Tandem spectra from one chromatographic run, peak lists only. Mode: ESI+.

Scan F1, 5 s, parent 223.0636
s (40-100%): 223.062 | m (10-40%): 181.086 / 205.086 | w (0-10%): 59.034 / 121.064 / 163.039 / 177.056

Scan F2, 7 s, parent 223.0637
s (40-100%): 223.061 | m (10-40%): 177.090 / 205.086 | w (0-10%): 56.980 / 63.891 / 77.072 / 77.884 / 91.972 / 99.990 / 109.065 / 113.975 / 124.989 / 138.960 / 143.818 / 163.111 / 177.055 / 181.101 / 195.078

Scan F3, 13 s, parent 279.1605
s (40-100%): 149.023 | m (10-40%): 56.069 / 90.013 / 167.032 / 189.059 / 205.086 / 219.063 / 219.100 / 261.146 / 275.896 / 279.159

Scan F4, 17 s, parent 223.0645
s (40-100%): 223.061 | m (10-40%): 163.075 / 177.090 / 181.050 / 205.122 | w (0-10%): 128.126 / 131.165 / 177.054

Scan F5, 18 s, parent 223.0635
s (40-100%): 223.062 | m (10-40%): 177.054 / 177.090 | w (0-10%): 51.993 / 81.964 / 87.940 / 132.079 / 153.053 / 193.218 / 195.201 / 205.086 / 207.032

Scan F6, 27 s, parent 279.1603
s (40-100%): 149.023 / 219.064 / 279.160 | m (10-40%): 78.978 / 84.968 / 109.929 / 125.877 / 128.927 / 140.175 / 141.149 / 156.934 / 191.104 / 191.869 / 201.089 / 205.122 / 219.027 / 231.229 / 233.117 / 242.197 / 246.063 / 261.077 / 261.111

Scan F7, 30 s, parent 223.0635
s (40-100%): 223.061 | m (10-40%): 163.075 / 177.090 / 191.034 | w (0-10%): 77.069 / 88.113 / 95.048 / 107.085 / 108.969 / 126.898 / 145.100 / 163.112 / 181.048 / 205.086

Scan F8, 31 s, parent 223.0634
s (40-100%): 223.062 | m (10-40%): 207.032 | w (0-10%): 59.017 / 64.952 / 72.905 / 75.041 / 78.996 / 101.900 / 111.984 / 156.042 / 163.038 / 168.929 / 169.025 / 177.053 / 177.091 / 195.065 / 195.099 / 205.085 / 217.098

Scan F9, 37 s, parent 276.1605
s (40-100%): 276.160 | w (0-10%): 190.988 / 258.109 / 258.147

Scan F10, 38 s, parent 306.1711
s (40-100%): 306.171 | w (0-10%): 222.020 / 240.031 / 288.127 / 288.157

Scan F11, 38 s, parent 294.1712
s (40-100%): 294.170 | w (0-10%): 80.948 / 208.877 / 262.107 / 276.086 / 276.120 / 276.160

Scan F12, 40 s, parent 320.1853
s (40-100%): 320.187 | w (0-10%): 73.981 / 148.897 / 175.031 / 213.194 / 302.104 / 302.143 / 302.177

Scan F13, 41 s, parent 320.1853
s (40-100%): 320.188 | w (0-10%): 54.949 / 82.062 / 112.124 / 136.921 / 214.129 / 227.939 / 234.910 / 271.700 / 302.176

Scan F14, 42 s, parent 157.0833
s (40-100%): 157.083 | w (0-10%): 63.892 / 86.885 / 90.903 / 129.069 / 139.049 / 141.070 / 142.077

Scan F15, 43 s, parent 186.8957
s (40-100%): 186.896 | m (10-40%): 159.080 / 168.885 / 181.948 | w (0-10%): 103.005 / 135.178 / 159.117

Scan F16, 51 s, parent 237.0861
s (40-100%): 171.044 | m (10-40%): 189.054 / 237.089 | w (0-10%): 59.013 / 81.035 / 130.980 / 136.061 / 143.086 / 149.094 / 161.059 / 163.075 / 177.090 / 188.161 / 191.107 / 194.058 / 209.116 / 213.922 / 219.137

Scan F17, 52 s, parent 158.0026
s (40-100%): 125.002 | m (10-40%): 97.007 / 106.991 | w (0-10%): 54.922 / 78.997 / 98.060 / 102.091 / 120.023 / 130.007 / 143.012 / 148.018 / 158.002

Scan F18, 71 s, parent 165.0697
s (40-100%): 165.069 | w (0-10%): 67.095 / 109.064 / 109.101 / 119.085 / 123.080 / 131.035 / 137.059 / 137.096 / 141.978 / 147.081

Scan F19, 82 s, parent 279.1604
s (40-100%): 149.023 | m (10-40%): 57.023 / 63.085 / 66.949 / 78.902 / 84.960 / 99.872 / 111.967 / 117.892 / 160.176 / 174.018 / 187.145 / 196.929 / 206.131 / 211.778 / 219.099 / 219.137 / 225.131 / 234.111 / 261.124 / 261.147

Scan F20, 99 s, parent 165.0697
s (40-100%): 165.069 | w (0-10%): 70.914 / 100.113 / 116.033 / 119.085 / 123.080 / 124.855 / 137.059 / 137.095 / 141.978 / 147.079

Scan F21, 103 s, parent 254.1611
s (40-100%): 69.929 / 93.059 / 96.996 / 111.043 / 124.899 / 129.143 / 153.923 / 161.949 / 163.096 / 163.192 / 208.094 / 236.090

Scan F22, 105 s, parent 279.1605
s (40-100%): 149.023 | m (10-40%): 62.067 / 67.966 / 108.937 / 132.958 / 205.083 / 219.100 / 228.269 / 232.831 / 261.086 / 261.121 / 261.148 / 261.184 / 272.112

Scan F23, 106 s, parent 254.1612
s (40-100%): 55.982 / 91.069 / 119.917 / 163.095 / 182.191 | m (10-40%): 54.914

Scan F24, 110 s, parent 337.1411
s (40-100%): 337.141 | m (10-40%): 319.128 | w (0-10%): 76.057 / 98.013 / 127.051 / 139.827 / 159.051 / 175.111 / 181.222 / 209.836 / 213.089 / 268.700 / 273.122 / 275.139 / 277.118 / 281.690 / 291.102 / 291.136 / 305.112 / 319.093 / 320.078 / 320.116

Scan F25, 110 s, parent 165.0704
s (40-100%): 165.069 | w (0-10%): 50.020 / 79.897 / 100.947 / 119.048 / 119.085 / 123.080 / 137.059 / 137.096 / 141.978 / 147.043 / 147.080 / 148.149

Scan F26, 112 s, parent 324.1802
s (40-100%): 209.117 / 237.110 / 279.136 / 307.128 | m (10-40%): 237.086 / 246.309 / 261.088 / 262.106 / 265.119 / 279.098 / 280.117 / 289.120 / 297.076 / 307.089 / 308.112 | w (0-10%): 50.975 / 99.024 / 151.808 / 228.856

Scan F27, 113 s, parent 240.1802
s (40-100%): 54.038 / 59.088 / 111.101 / 149.891 / 160.085 / 162.185 / 236.026

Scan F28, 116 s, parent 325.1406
s (40-100%): 237.111 / 325.139 | m (10-40%): 209.117 / 279.133 / 307.092 / 307.128 | w (0-10%): 98.957 / 120.908 / 245.079 / 252.777 / 262.106 / 264.159 / 265.083 / 265.118 / 269.137 / 279.096 / 280.116 / 283.127 / 289.117 / 290.103 / 293.270 / 308.110

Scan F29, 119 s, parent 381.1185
s (40-100%): 335.120 / 363.117 | m (10-40%): 62.043 / 84.960 / 92.110 / 140.070 / 161.176 / 169.859 / 218.208 / 268.728 / 277.115 / 302.105 / 307.128 / 313.385 / 317.111 / 319.132 / 321.107 / 345.104 / 345.139 / 363.154 | w (0-10%): 195.116 / 201.890

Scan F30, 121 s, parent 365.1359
s (40-100%): 365.133 | m (10-40%): 319.124 / 347.124 | w (0-10%): 126.830 / 203.070 / 213.893 / 214.085 / 222.210 / 231.099 / 237.847 / 246.876 / 273.108 / 301.115 / 305.108 / 319.081 / 320.112 / 321.142 / 333.102 / 336.683 / 347.083 / 347.161 / 353.664

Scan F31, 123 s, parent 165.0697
s (40-100%): 165.069 | w (0-10%): 86.961 / 119.085 / 123.044 / 123.080 / 135.969 / 137.059 / 137.096 / 141.064 / 141.978 / 147.080

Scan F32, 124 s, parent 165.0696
s (40-100%): 165.069 | w (0-10%): 63.091 / 80.027 / 82.875 / 100.012 / 109.101 / 114.902 / 116.134 / 119.084 / 123.080 / 137.059 / 137.096 / 141.978 / 147.080

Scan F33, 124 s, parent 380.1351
s (40-100%): 335.123 / 345.105 / 363.119 | m (10-40%): 65.969 / 78.021 / 100.916 / 101.957 / 169.015 / 221.129 / 239.070 / 270.124 / 289.064 / 317.110 / 321.103 / 336.110 / 337.136 / 345.140 / 349.101 / 363.154 / 366.931 | w (0-10%): 103.065

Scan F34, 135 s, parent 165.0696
s (40-100%): 165.069 | w (0-10%): 58.922 / 81.070 / 81.112 / 85.094 / 119.085 / 123.080 / 129.853 / 137.059 / 137.095 / 141.064 / 141.977 / 147.080 / 160.177

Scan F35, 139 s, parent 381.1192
s (40-100%): 363.117 / 381.122 | m (10-40%): 317.110 / 319.127 / 321.107 / 335.120 / 345.106 / 349.138 / 363.155 | w (0-10%): 89.920 / 134.115 / 257.079 / 292.116 / 303.098 / 307.127 / 318.099 / 331.093 / 331.126 / 336.108 / 339.118 / 349.103 / 364.103

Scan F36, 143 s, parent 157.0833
s (40-100%): 157.083 | w (0-10%): 72.060 / 114.054 / 115.963 / 118.896 / 126.955 / 129.069 / 133.974 / 136.953 / 142.076 / 144.965 / 151.960

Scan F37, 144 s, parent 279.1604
s (40-100%): 149.022 / 233.129 / 234.112 / 261.124 / 262.108 | m (10-40%): 56.010 / 96.085 / 107.034 / 152.071 / 158.169 / 159.910 / 173.095 / 185.022 / 195.064 / 205.085 / 205.122 / 208.098 / 216.102 / 219.101 / 251.107 / 258.018 / 261.090

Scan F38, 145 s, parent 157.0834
s (40-100%): 157.083 | w (0-10%): 50.942 / 51.041 / 69.050 / 98.920 / 115.963 / 126.937 / 126.954 / 129.069 / 130.128 / 133.950 / 133.974 / 142.077 / 144.965 / 151.960

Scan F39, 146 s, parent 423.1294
s (40-100%): 423.128 | m (10-40%): 299.092 / 315.128 / 359.121 / 363.119 / 377.134 / 387.116 / 391.114 / 405.126 | w (0-10%): 121.049 / 214.768 / 221.092 / 261.111 / 283.098 / 313.109 / 323.686 / 335.125 / 341.106 / 345.104 / 349.099 / 360.110 / 391.155

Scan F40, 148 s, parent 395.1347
s (40-100%): 363.115 / 377.131 | m (10-40%): 63.026 / 180.064 / 288.126 / 289.115 / 295.095 / 303.125 / 317.113 / 331.125 / 335.124 / 349.098 / 349.137 / 359.121 / 359.159 / 360.110 / 377.093 / 377.172 / 378.116 | w (0-10%): 161.020 / 206.083 / 271.095

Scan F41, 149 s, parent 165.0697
s (40-100%): 165.069 | w (0-10%): 119.084 / 123.080 / 137.059 / 137.096 / 141.979 / 147.080

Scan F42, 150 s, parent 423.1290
s (40-100%): 405.125 / 423.128 | m (10-40%): 331.123 / 345.103 / 359.119 / 361.136 / 363.117 / 377.135 / 391.114 / 405.168 | w (0-10%): 165.089 / 299.091 / 313.107 / 335.115 / 335.767 / 341.103 / 344.112 / 346.129 / 363.155 / 364.106 / 373.307 / 387.117

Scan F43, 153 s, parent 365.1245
s (40-100%): 319.127 / 347.124 / 347.161 | m (10-40%): 199.112 / 231.102 / 258.113 / 259.099 / 273.114 / 283.097 / 301.116 / 302.103 / 303.131 / 305.110 / 305.146 / 319.091 / 320.113 / 321.146 / 329.113 / 333.110 / 333.146 | w (0-10%): 128.975 / 187.206

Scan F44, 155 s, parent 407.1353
s (40-100%): 407.138 | m (10-40%): 347.124 / 361.137 / 375.121 / 389.134 | w (0-10%): 199.078 / 211.072 / 259.096 / 271.132 / 283.099 / 287.091 / 312.722 / 318.139 / 343.124 / 345.097 / 345.140 / 357.104 / 363.151 / 371.123 / 372.106 / 379.153 / 389.174

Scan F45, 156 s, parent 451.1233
s (40-100%): 377.134 / 405.126 / 433.123 / 433.169 | m (10-40%): 50.015 / 60.962 / 69.037 / 128.928 / 151.048 / 152.943 / 154.199 / 213.201 / 296.180 / 329.383 / 361.176 / 373.102 / 373.141 / 389.124

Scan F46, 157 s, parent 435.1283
s (40-100%): 435.128 | m (10-40%): 371.116 / 417.122 | w (0-10%): 69.040 / 98.984 / 202.197 / 253.121 / 278.347 / 325.107 / 331.122 / 332.021 / 344.115 / 347.123 / 353.141 / 355.125 / 361.136 / 373.132 / 375.116 / 385.101 / 389.131 / 393.130 / 403.112

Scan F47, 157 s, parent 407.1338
s (40-100%): 407.137 | m (10-40%): 343.127 / 361.137 / 389.132 | w (0-10%): 50.950 / 81.981 / 115.840 / 119.020 / 257.082 / 282.846 / 301.110 / 329.112 / 333.107 / 345.143 / 347.122 / 361.095 / 362.126 / 363.151 / 371.121 / 375.120 / 379.151 / 394.266

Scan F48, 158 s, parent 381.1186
s (40-100%): 363.116 / 381.119 | m (10-40%): 317.107 / 319.125 / 321.106 / 335.119 / 345.103 / 345.141 / 349.103 / 349.138 / 363.154 | w (0-10%): 69.992 / 227.104 / 229.084 / 231.100 / 276.085 / 289.110 / 303.096 / 317.144 / 321.143 / 335.159 / 336.143

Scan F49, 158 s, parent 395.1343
s (40-100%): 377.133 / 395.135 | m (10-40%): 317.110 / 331.124 / 333.140 / 335.124 / 349.140 / 359.119 / 363.120 / 377.172 | w (0-10%): 257.081 / 275.090 / 285.111 / 288.122 / 303.090 / 306.131 / 321.101 / 332.116 / 345.107 / 360.691 / 363.157 / 377.092

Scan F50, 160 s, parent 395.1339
s (40-100%): 377.133 / 395.139 | m (10-40%): 317.111 / 331.128 / 335.121 / 349.140 / 359.119 / 363.118 / 377.174 | w (0-10%): 78.007 / 177.091 / 189.092 / 222.079 / 267.714 / 309.088 / 321.147 / 332.114 / 333.144 / 345.108 / 350.127 / 359.160 / 378.119

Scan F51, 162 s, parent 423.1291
s (40-100%): 423.127 | m (10-40%): 359.119 / 363.117 / 377.134 / 387.117 / 405.121 / 405.164 | w (0-10%): 147.112 / 271.095 / 285.111 / 316.117 / 317.140 / 341.108 / 345.103 / 350.131 / 359.160 / 361.141 / 363.156 / 367.112 / 373.100 / 373.141 / 387.158

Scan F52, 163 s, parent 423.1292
s (40-100%): 423.128 | m (10-40%): 359.119 / 361.130 / 363.118 / 377.133 / 387.152 / 391.113 / 405.123 / 405.168 | w (0-10%): 68.921 / 167.069 / 181.786 / 197.831 / 236.159 / 269.116 / 287.125 / 341.105 / 345.102 / 349.137 / 377.173 / 381.127 / 387.111

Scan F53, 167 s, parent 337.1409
s (40-100%): 337.139 | m (10-40%): 277.119 / 291.132 / 305.111 / 319.128 | w (0-10%): 201.090 / 203.107 / 231.064 / 231.100 / 234.111 / 241.086 / 244.095 / 248.128 / 257.117 / 273.113 / 274.107 / 291.094 / 292.114 / 301.118 / 319.091 / 319.163 / 320.112

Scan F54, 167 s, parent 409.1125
s (40-100%): 363.154 / 373.140 / 377.135 / 391.099 / 391.148 | m (10-40%): 231.103 / 285.111 / 299.091 / 303.093 / 331.088 / 331.128 / 335.126 / 345.107 / 345.145 / 348.140 / 349.103 / 349.141 / 359.122 / 363.116 / 365.123 / 373.100 / 377.095

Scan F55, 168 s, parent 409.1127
s (40-100%): 335.123 / 349.140 / 363.117 / 363.157 / 373.142 / 377.137 / 391.111 / 391.150 | m (10-40%): 65.883 / 243.102 / 249.742 / 317.107 / 331.132 / 345.103 / 345.142 / 346.134 / 347.118 / 359.128 / 373.097 / 377.097 / 391.191 / 392.138

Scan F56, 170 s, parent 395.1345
s (40-100%): 377.134 / 395.140 | m (10-40%): 331.127 / 335.123 / 349.139 / 359.123 / 363.121 / 377.173 | w (0-10%): 245.082 / 275.094 / 289.110 / 304.118 / 307.128 / 313.107 / 317.114 / 321.108 / 331.164 / 332.117 / 349.100 / 350.127 / 363.158 / 378.123

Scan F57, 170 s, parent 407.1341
s (40-100%): 407.134 | m (10-40%): 347.123 / 361.135 / 375.120 / 389.132 | w (0-10%): 203.069 / 215.068 / 269.045 / 301.071 / 301.107 / 329.105 / 333.108 / 343.122 / 343.162 / 347.085 / 353.105 / 361.092 / 363.153 / 371.155 / 389.086 / 389.167 / 390.114

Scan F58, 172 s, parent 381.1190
s (40-100%): 363.116 / 381.114 | m (10-40%): 307.129 / 317.107 / 321.108 / 321.145 / 335.123 / 345.108 / 349.103 / 349.140 / 363.155 | w (0-10%): 257.080 / 289.115 / 291.134 / 303.132 / 319.124 / 320.114 / 335.160 / 336.151 / 337.138 / 345.146 / 346.132

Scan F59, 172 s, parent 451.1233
s (40-100%): 373.098 / 373.141 / 377.135 / 405.124 / 415.151 / 433.118 / 433.165 | m (10-40%): 60.086 / 84.097 / 121.142 / 231.066 / 237.071 / 276.984 / 345.095 / 345.135 / 347.119 / 359.119 / 361.134 / 387.114 / 387.153 / 405.165 / 415.106

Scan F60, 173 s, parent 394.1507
s (40-100%): 349.138 / 363.117 / 377.130 | m (10-40%): 227.106 / 243.101 / 257.082 / 257.117 / 288.123 / 301.115 / 303.094 / 313.107 / 317.108 / 321.106 / 331.126 / 333.140 / 335.125 / 349.101 / 350.123 / 359.122 / 360.111 / 377.086 / 377.170

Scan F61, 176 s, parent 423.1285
s (40-100%): 423.126 | m (10-40%): 345.105 / 359.118 / 363.116 / 377.133 / 387.114 / 391.108 / 405.120 / 405.163 | w (0-10%): 243.100 / 259.096 / 287.089 / 313.108 / 315.126 / 345.146 / 361.135 / 362.122 / 373.101 / 377.172 / 379.134 / 387.153 / 391.151

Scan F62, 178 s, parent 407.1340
s (40-100%): 407.138 | m (10-40%): 361.134 / 389.128 / 389.176 | w (0-10%): 186.130 / 245.080 / 255.137 / 283.098 / 301.110 / 315.090 / 325.107 / 329.107 / 343.125 / 344.114 / 345.137 / 347.123 / 361.096 / 363.108 / 371.120 / 375.114 / 375.156 / 379.155

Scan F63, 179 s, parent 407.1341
s (40-100%): 407.134 | m (10-40%): 343.125 / 347.120 / 361.136 / 375.117 / 389.131 | w (0-10%): 227.106 / 243.100 / 273.112 / 301.108 / 315.124 / 317.149 / 319.122 / 329.109 / 333.141 / 345.135 / 371.116 / 371.158 / 375.154 / 379.148 / 389.085 / 389.171

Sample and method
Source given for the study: environmental samples
MS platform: Q Exactive
Study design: Deep (>500 m) Pacific Ocean seawater samples from several sites were analysed for refractory dissolved organic matter by untargeted mass spectrometry. The design is descriptive across sampling sites, with blanks and standards as controls.
Material: deep seawater dissolved organic matter
Setting: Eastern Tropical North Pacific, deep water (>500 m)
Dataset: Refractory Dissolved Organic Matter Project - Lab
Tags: dissolved organic matter
